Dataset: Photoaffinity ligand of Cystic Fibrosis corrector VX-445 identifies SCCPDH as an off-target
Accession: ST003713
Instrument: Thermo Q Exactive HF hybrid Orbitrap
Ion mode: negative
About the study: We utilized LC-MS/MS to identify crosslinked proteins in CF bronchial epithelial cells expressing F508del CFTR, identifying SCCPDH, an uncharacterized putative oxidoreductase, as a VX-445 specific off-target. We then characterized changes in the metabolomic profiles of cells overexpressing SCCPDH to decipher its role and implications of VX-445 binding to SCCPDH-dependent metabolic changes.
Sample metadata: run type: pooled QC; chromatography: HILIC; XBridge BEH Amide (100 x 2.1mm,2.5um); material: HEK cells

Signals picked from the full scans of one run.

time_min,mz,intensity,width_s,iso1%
4.90,84.009,1.8e4,48,-
4.90,269.006,1.7e4,19,-
4.90,190.993,1.6e4,29,-
4.90,171.115,1.3e5,5,-
4.90,359.056,7.1e4,4,24
4.90,367.233,1.8e4,3,-
4.90,235.003,1.7e4,6,-
4.91,301.012,2.3e4,38,-
4.91,255.026,1.8e4,17,-
4.91,214.993,1.8e4,36,-
4.91,241.010,4.4e4,34,-
4.91,257.100,3.6e4,5,-
4.91,162.982,2.4e4,46,-
4.91,171.007,1.8e4,47,-
4.91,164.996,1.7e4,33,-
4.91,142.992,1.6e4,48,-
4.92,467.015,1.7e4,38,-
4.92,445.176,1.7e4,5,-
4.93,146.965,5.7e4,25,-
4.93,230.080,2.0e4,5,-
4.93,308.097,4.8e4,6,-
4.93,376.084,2.4e4,7,-
4.93,180.989,2.2e4,43,-
4.93,485.025,1.7e4,20,-
4.93,320.053,2.2e4,7,-
4.93,318.052,3.4e4,7,-
4.95,106.041,9.6e4,1,-
4.95,83.025,2.1e4,39,-
4.95,257.006,2.1e4,47,-
4.99,269.055,2.3e4,5,-
4.99,296.074,1.7e4,6,-
5.02,276.018,3.2e4,5,-
5.02,154.062,2.1e4,4,-
5.02,242.078,1.8e4,4,-
5.02,198.074,3.1e4,4,-
5.03,130.087,1.3e5,5,8
5.03,222.999,2.2e4,53,-
5.03,278.018,1.8e4,5,-
5.04,370.996,1.8e4,51,-
5.04,419.015,1.6e4,48,-
